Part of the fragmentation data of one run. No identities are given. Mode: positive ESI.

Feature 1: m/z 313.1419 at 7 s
dominant, > 33 % at m/z 149.0218,91.0554.
intermediate, 8–33 % at m/z 313.1462,205.0855.
minor, ≤ 8 % at m/z 296.2235,296.1937,296.1475,295.2213,252.9756,246.9100,241.1941,239.0753,210.8890,150.0262,121.0276,107.0877,57.0741.

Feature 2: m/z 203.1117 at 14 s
dominant, > 33 % at m/z 203.1096,161.0647,143.0543,101.0086,82.9989.
intermediate, 8–33 % at m/z 186.1160,168.1019,161.9662,161.0935,161.0341,143.0171,125.0192,119.0182.
minor, ≤ 8 % at m/z 188.1325,173.1071,155.0839,84.9963,84.0039.

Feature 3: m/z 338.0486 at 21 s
dominant, > 33 % at m/z 179.0402,177.0431.
intermediate, 8–33 % at m/z 285.0460,232.0436,88.0647,71.0385.
minor, ≤ 8 % at m/z 283.0506,280.0909,230.0449,196.0666,194.0702,162.0567,141.0641,126.0365,124.0397,105.0907,90.0621,73.0351.

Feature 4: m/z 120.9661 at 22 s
dominant, > 33 % at m/z 120.9638,61.0419.
intermediate, 8–33 % at m/z 79.9909,61.0666.
minor, ≤ 8 % at m/z 79.9983.

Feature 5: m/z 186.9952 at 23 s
dominant, > 33 % at m/z 104.9929.
intermediate, 8–33 % at m/z 186.9943,112.8959.

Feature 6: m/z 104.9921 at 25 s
dominant, > 33 % at m/z 104.9954,64.0187.
intermediate, 8–33 % at m/z 61.0871,60.0834.
minor, ≤ 8 % at m/z 77.0457,64.0416,59.0748,59.0697,58.0787,58.0684.

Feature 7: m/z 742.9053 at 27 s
dominant, > 33 % at m/z 742.8997,644.9314,562.9232,480.9209,464.9465,316.9172,300.9467,218.9427.
intermediate, 8–33 % at m/z 660.8965,578.9163,578.8965,546.9479,398.9185,382.9462,308.8495,292.8767,284.9711,136.9400.

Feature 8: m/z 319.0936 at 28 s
dominant, > 33 % at m/z 319.0917,138.9384.
intermediate, 8–33 % at m/z 301.2140,236.9160,220.9400,218.9426,136.9403.
minor, ≤ 8 % at m/z 283.2024,274.9081,258.9866,234.9167,192.9020,189.1602,187.1070,176.8736,137.9472,94.9311,91.0542.

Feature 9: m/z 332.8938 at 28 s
dominant, > 33 % at m/z 234.9164,136.9400.
intermediate, 8–33 % at m/z 332.8939.
minor, ≤ 8 % at m/z 315.1920,272.9381,251.1283,251.0634,234.1740,104.9914.

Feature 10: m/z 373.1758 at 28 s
dominant, > 33 % at m/z 373.1750.
intermediate, 8–33 % at m/z 355.2679.
minor, ≤ 8 % at m/z 356.1203,355.1448,315.0882,313.2057,313.1393,313.1224,302.2335,291.1582,291.1025,291.0777,291.0555,275.0547,275.0383,176.8743,161.1358,136.9452.

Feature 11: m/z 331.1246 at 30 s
dominant, > 33 % at m/z 331.1216,271.1018,104.9926.
minor, ≤ 8 % at m/z 314.2392,314.1433,313.1703,296.2315,289.1123,278.2202,249.0827,178.1274,171.1005,166.9515,156.1076,152.1199,150.0266,83.0862,67.0581.

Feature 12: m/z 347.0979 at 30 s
dominant, > 33 % at m/z 347.0979,287.0763,120.9665.
minor, ≤ 8 % at m/z 329.2107,311.2252,311.2011,305.0840,302.9917,293.1886,287.1052,265.1976,265.1389,239.1445,166.9517,159.1164,157.1059,121.0636.

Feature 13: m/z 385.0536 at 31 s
dominant, > 33 % at m/z 385.0536,325.0337,303.0499,136.9396.
intermediate, 8–33 % at m/z 303.0920,287.1264,160.9062.
minor, ≤ 8 % at m/z 368.2721,367.2660,350.2185,343.1112,325.1233,325.1004,303.1335,287.0914,286.9711,197.0782,59.0529.

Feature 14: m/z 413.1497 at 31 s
dominant, > 33 % at m/z 413.1494.
intermediate, 8–33 % at m/z 353.1049.
minor, ≤ 8 % at m/z 396.2664,395.1453,395.1303,368.2694,353.1916,353.1722,353.0807,352.8779,331.0856,311.1018,309.0547,293.0860,271.1035,186.9971,121.0018,104.9919.

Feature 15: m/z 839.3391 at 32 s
dominant, > 33 % at m/z 453.1667,425.1355.
intermediate, 8–33 % at m/z 839.3382.

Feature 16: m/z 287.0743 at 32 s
dominant, > 33 % at m/z 270.2240,270.1707,252.2056,251.0368,242.9654,184.1672,153.1011,147.0800.
intermediate, 8–33 % at m/z 252.1606,227.1385,95.0887,78.9568,69.0756,59.0624.

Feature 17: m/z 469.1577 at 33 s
dominant, > 33 % at m/z 469.1586.
intermediate, 8–33 % at m/z 452.1705,409.1606.
minor, ≤ 8 % at m/z 409.1083,114.8900.

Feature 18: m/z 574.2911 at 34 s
dominant, > 33 % at m/z 574.2916.
intermediate, 8–33 % at m/z 515.2142,514.1807.
minor, ≤ 8 % at m/z 557.3956,514.2228,513.1826,454.1726,415.2122,352.1855,348.1046,347.1016,288.0970,287.0747,162.9592,133.0827,120.9678,104.1073,89.0609.

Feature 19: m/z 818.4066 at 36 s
dominant, > 33 % at m/z 432.2381,415.2118.
intermediate, 8–33 % at m/z 818.4071,404.2064,387.1799,119.0858.
minor, ≤ 8 % at m/z 397.2019,295.1175,281.1381,267.1224,135.0804,105.0707.

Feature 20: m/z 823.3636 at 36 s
dominant, > 33 % at m/z 437.1933.
intermediate, 8–33 % at m/z 823.3658,409.1618.
minor, ≤ 8 % at m/z 453.1657.

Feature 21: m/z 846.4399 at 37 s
dominant, > 33 % at m/z 432.2376,415.2110.
intermediate, 8–33 % at m/z 846.4400,281.1392,119.0863.
minor, ≤ 8 % at m/z 413.8870,397.2010,295.1178,135.0810.

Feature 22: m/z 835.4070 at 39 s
dominant, > 33 % at m/z 453.1679,421.2180.
minor, ≤ 8 % at m/z 773.4120,455.1672,451.7179,439.2266,437.1924,421.1611,420.2241,287.1462.

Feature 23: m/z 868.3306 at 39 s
dominant, > 33 % at m/z 454.1697,453.1653.

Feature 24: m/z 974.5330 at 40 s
dominant, > 33 % at m/z 560.3310,542.3213.
intermediate, 8–33 % at m/z 974.5347,454.1670.
minor, ≤ 8 % at m/z 542.3818,524.3092,453.1589,184.0734.

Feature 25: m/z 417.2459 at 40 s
dominant, > 33 % at m/z 120.0891,119.0860.
intermediate, 8–33 % at m/z 121.0929.
minor, ≤ 8 % at m/z 399.2076,357.1820,297.1237,283.1451,282.1418,281.1340,137.0876,136.0836,135.0807,133.0654,118.0738,117.0696,107.0851,92.0589,91.0546.

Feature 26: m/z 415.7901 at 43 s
dominant, > 33 % at m/z 119.0862.
intermediate, 8–33 % at m/z 120.0893.
minor, ≤ 8 % at m/z 281.1387,136.0842,135.0805,133.0645,117.0708,115.0542,107.0863,91.0556.

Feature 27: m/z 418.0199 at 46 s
dominant, > 33 % at m/z 120.0887,119.0859.
intermediate, 8–33 % at m/z 401.2075,359.1764,267.1214,249.1105,136.0848,135.0797,133.0647,121.0923.
minor, ≤ 8 % at m/z 358.1981,283.1427,236.1493,231.0967,137.0875,134.0711,118.0721,117.0662.

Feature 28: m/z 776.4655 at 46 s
dominant, > 33 % at m/z 432.2372,415.2117.
intermediate, 8–33 % at m/z 776.4594,456.1694,455.1664,454.1714,119.0852.
minor, ≤ 8 % at m/z 453.1611,438.1944,437.1941,413.8868,397.1972,362.2664,327.2318,281.1387,135.0807.

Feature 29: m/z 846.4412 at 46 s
dominant, > 33 % at m/z 415.2106.
intermediate, 8–33 % at m/z 846.4395,432.2373,119.0861.
minor, ≤ 8 % at m/z 397.2000,295.1179,281.1383,135.0807.

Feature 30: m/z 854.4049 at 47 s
dominant, > 33 % at m/z 854.4032,440.2007,439.1979,438.1953,437.1925.
minor, ≤ 8 % at m/z 454.1693,453.1616,438.2762.

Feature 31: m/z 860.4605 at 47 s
dominant, > 33 % at m/z 446.2528,429.2253.
intermediate, 8–33 % at m/z 860.4523,432.2392,415.2132,119.0854.
minor, ≤ 8 % at m/z 539.2318,474.2669,454.1718,453.1678,445.2492,445.1088,309.1292,295.1489,295.1213,281.1405,135.0822,133.1002.

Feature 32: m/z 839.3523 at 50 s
dominant, > 33 % at m/z 453.1665,425.1446.
intermediate, 8–33 % at m/z 839.3514.
minor, ≤ 8 % at m/z 779.3869,455.1648,454.1726,437.1943,425.2340,425.2021,424.1531,423.2030,423.1545.

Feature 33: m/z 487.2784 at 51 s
dominant, > 33 % at m/z 487.2841.
intermediate, 8–33 % at m/z 427.2161,59.0624.
minor, ≤ 8 % at m/z 427.1869,383.2064,367.2591,367.2118,349.2081,349.1897,103.0910,88.1123,71.0645.

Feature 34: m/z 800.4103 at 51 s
dominant, > 33 % at m/z 415.2102,369.1814.
intermediate, 8–33 % at m/z 800.4078,432.2382,386.2070,313.1197,119.0851.
minor, ≤ 8 % at m/z 454.1678,453.1683,414.2227,397.1990,385.2019,351.2004,295.1183,281.1364,135.0817.

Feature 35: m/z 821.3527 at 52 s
dominant, > 33 % at m/z 453.1656,437.1927.
intermediate, 8–33 % at m/z 407.1810,407.1383.
minor, ≤ 8 % at m/z 451.7174,407.2667.

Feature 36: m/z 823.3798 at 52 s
dominant, > 33 % at m/z 823.3766,455.1695,453.1681,437.1939,409.1692.
intermediate, 8–33 % at m/z 454.1683,439.1983,438.1954,408.1858,407.1818.
minor, ≤ 8 % at m/z 763.4229,481.1890,416.2273,415.2100,409.2722,409.2346,408.1335,407.1414.

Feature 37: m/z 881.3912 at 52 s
dominant, > 33 % at m/z 467.1810.
intermediate, 8–33 % at m/z 881.3806,453.1641.
minor, ≤ 8 % at m/z 864.3672,821.3833,561.3255,539.2447,495.2000,485.1558,467.3204,467.2517,467.2262,466.2960,466.2321,466.1972,438.1899,437.1906,416.2144.

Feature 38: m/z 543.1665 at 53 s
dominant, > 33 % at m/z 543.1686,487.1031.
intermediate, 8–33 % at m/z 526.1812,470.1221,184.0730.
minor, ≤ 8 % at m/z 525.1750,483.1799,459.9015,439.1422,437.1901,414.0561,413.0500,393.0790,337.0330,337.0244,185.0921,185.0749,125.0009.

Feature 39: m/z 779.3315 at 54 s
dominant, > 33 % at m/z 437.1908,365.1349.
intermediate, 8–33 % at m/z 779.3399.
minor, ≤ 8 % at m/z 717.3660,699.3691,453.1667,436.1538,435.1561,416.2129,415.2089,381.1108,365.2116.

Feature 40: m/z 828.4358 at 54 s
dominant, > 33 % at m/z 414.2268,397.2003.
intermediate, 8–33 % at m/z 828.4240,432.2352,415.2105,263.1290,119.0852.
minor, ≤ 8 % at m/z 460.2643,438.2027,423.1611,416.2312,395.9341,281.1441,247.1335,199.1072,187.1139,135.0799,133.0622.

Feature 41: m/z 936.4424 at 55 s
dominant, > 33 % at m/z 936.4396,449.1468,432.2371,415.2112.
intermediate, 8–33 % at m/z 616.1719,522.2376,505.2108,393.0887,281.1365,119.0852.
minor, ≤ 8 % at m/z 919.4123,900.4934,466.1850,453.1638,442.2679,397.2051,295.1167,135.0821.

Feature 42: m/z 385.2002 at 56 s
dominant, > 33 % at m/z 251.1272,133.0647.
intermediate, 8–33 % at m/z 385.1959.
minor, ≤ 8 % at m/z 368.3587,368.2782,367.3398,367.3112,367.1868,350.3189,339.2001,325.1938,325.1732,324.9832,119.0874,107.0857,106.0501,105.0698,59.0625.

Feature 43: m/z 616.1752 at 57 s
dominant, > 33 % at m/z 616.1779.
intermediate, 8–33 % at m/z 557.1661.
minor, ≤ 8 % at m/z 599.4374,556.2738,498.1477,497.1595,477.1663,459.2859,274.2762,230.2494,177.1125,133.0846,89.0615.

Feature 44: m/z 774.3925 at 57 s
dominant, > 33 % at m/z 432.2379,415.2129.
intermediate, 8–33 % at m/z 774.3904,454.1712,453.1682,360.1817,343.1531,281.1381,163.0743,119.0858.
minor, ≤ 8 % at m/z 756.4062,437.1967,432.2715,430.8496,416.2151,390.2885,295.1083,135.0798.

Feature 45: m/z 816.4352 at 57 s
dominant, > 33 % at m/z 816.4326,474.2837,439.2481,432.2368,415.2112,402.2268,385.2021,251.1273.
intermediate, 8–33 % at m/z 473.1393,457.2506,401.1987,397.2021,281.1381,263.1265,261.1130,133.0634,119.0855.
minor, ≤ 8 % at m/z 438.2046.

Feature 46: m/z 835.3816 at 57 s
dominant, > 33 % at m/z 835.3933,437.1928,421.2055.
intermediate, 8–33 % at m/z 453.1683.
minor, ≤ 8 % at m/z 775.3918,523.2512,522.2303,493.2186,451.2080,451.1482,450.1511,449.1511,439.2343,438.2082,423.1623,421.8633,420.1917,419.1899.

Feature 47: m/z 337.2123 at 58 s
dominant, > 33 % at m/z 337.2148.
intermediate, 8–33 % at m/z 302.2190,133.0663.
minor, ≤ 8 % at m/z 319.2728,319.2513,319.2047,279.1068,277.1786,277.1328,256.9609,227.0522,221.1650,186.0978,163.0146,159.1154,132.0904,119.0887,83.0485.

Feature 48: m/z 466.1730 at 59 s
dominant, > 33 % at m/z 449.1517,393.0869,337.0229.
intermediate, 8–33 % at m/z 466.1736.
minor, ≤ 8 % at m/z 448.3290,448.2722,405.1681,349.0920,315.0975,239.0358,133.0637,59.0613.

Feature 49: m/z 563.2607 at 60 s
dominant, > 33 % at m/z 563.2672.
intermediate, 8–33 % at m/z 59.0625.
minor, ≤ 8 % at m/z 545.3417,507.2138,503.2473,503.2262,503.1276,503.1104,483.1893,481.2106,459.1819,394.9647,310.9323,244.9994,199.0394.

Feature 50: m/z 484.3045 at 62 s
dominant, > 33 % at m/z 484.3055,467.3495,88.1125.
intermediate, 8–33 % at m/z 327.1990,133.0860.
minor, ≤ 8 % at m/z 449.3680,449.3485,431.3692,403.3449,251.1381,221.1531,186.1227,177.1125,119.0967,100.1215,89.0613.

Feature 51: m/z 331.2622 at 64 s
dominant, > 33 % at m/z 331.2630,314.1478,150.0267,149.0235,92.0584,91.0546.
intermediate, 8–33 % at m/z 240.0744,206.0894,205.0848.
minor, ≤ 8 % at m/z 296.2177,233.1499,210.9998,145.1005,135.1460,133.0996,131.0840,122.0328,95.0859.

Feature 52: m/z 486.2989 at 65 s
dominant, > 33 % at m/z 486.2950.
intermediate, 8–33 % at m/z 469.3570,469.3168,469.2629,469.2459,469.2144,235.0960,133.0843,88.1125.
minor, ≤ 8 % at m/z 451.2755,426.1801,337.1831,335.1970,173.1322,135.0792,133.0636,131.0754,119.0850.

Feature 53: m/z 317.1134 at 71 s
dominant, > 33 % at m/z 317.1123,256.9694.
intermediate, 8–33 % at m/z 300.2588,282.2524,274.9773,264.2361,257.1841,246.2266,196.9500,98.9779.
minor, ≤ 8 % at m/z 300.1968,299.1963,236.2369,196.9190,189.1601,96.0957,93.0693,84.0901.

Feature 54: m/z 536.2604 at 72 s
dominant, > 33 % at m/z 536.2625,519.2292,449.1463,393.0822.
intermediate, 8–33 % at m/z 337.0248,279.1196,184.0737,133.0636,105.0722.
minor, ≤ 8 % at m/z 521.3430,503.1064,399.1933,399.1768,326.9651,326.9574,281.0422,260.9915,129.0547.

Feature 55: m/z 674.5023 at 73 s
dominant, > 33 % at m/z 674.5040.
intermediate, 8–33 % at m/z 657.3048,616.1729,614.2707,614.1879,601.2742,503.3036.
minor, ≤ 8 % at m/z 657.4862,657.4528,657.3234,614.2386,614.1632,511.1777,503.3288,459.3020,369.1874,133.0873,131.0723.

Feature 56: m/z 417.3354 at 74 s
dominant, > 33 % at m/z 417.3315,399.3223.
intermediate, 8–33 % at m/z 400.2477,400.2049,399.3431,381.3149,363.3158,340.2893,177.1252,135.0826,133.1034,120.0910,119.0845,97.0650.
minor, ≤ 8 % at m/z 357.1694,252.9041,225.1609,167.0798.

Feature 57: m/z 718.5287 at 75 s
dominant, > 33 % at m/z 718.5250,544.3403.
intermediate, 8–33 % at m/z 656.2499,547.3377,184.0708.
minor, ≤ 8 % at m/z 701.4972,700.4248,658.2516,616.1996,555.1801,547.3226,545.3409,544.3796,542.3211,526.3192,520.3377,520.3121,520.3022.

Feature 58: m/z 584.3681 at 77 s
dominant, > 33 % at m/z 584.3682.
intermediate, 8–33 % at m/z 525.2217,104.1070.
minor, ≤ 8 % at m/z 554.3350,554.3157,525.2521,525.1709,524.2253,442.2242,184.0750,166.0616,105.1137,87.1023.

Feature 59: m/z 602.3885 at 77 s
dominant, > 33 % at m/z 544.3378.
intermediate, 8–33 % at m/z 602.3908,184.0729.
minor, ≤ 8 % at m/z 526.3242,104.1079.

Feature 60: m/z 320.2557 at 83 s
dominant, > 33 % at m/z 303.2148,219.0143,159.0764,158.9963,98.9777.
intermediate, 8–33 % at m/z 303.2252,185.1346,177.0030,175.1546,159.1022,159.0301,81.0724.
minor, ≤ 8 % at m/z 91.0536.

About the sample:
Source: Rattus norvegicus
Study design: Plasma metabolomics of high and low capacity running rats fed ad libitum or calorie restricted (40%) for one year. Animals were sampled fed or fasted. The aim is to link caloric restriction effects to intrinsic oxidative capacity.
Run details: feeding state: Fed; method: reversed phase LC-QTOF; time: 52 weeks of diet; treatment: caloric restriction 40%; genotype: high capacity runner; material: plasma
Title: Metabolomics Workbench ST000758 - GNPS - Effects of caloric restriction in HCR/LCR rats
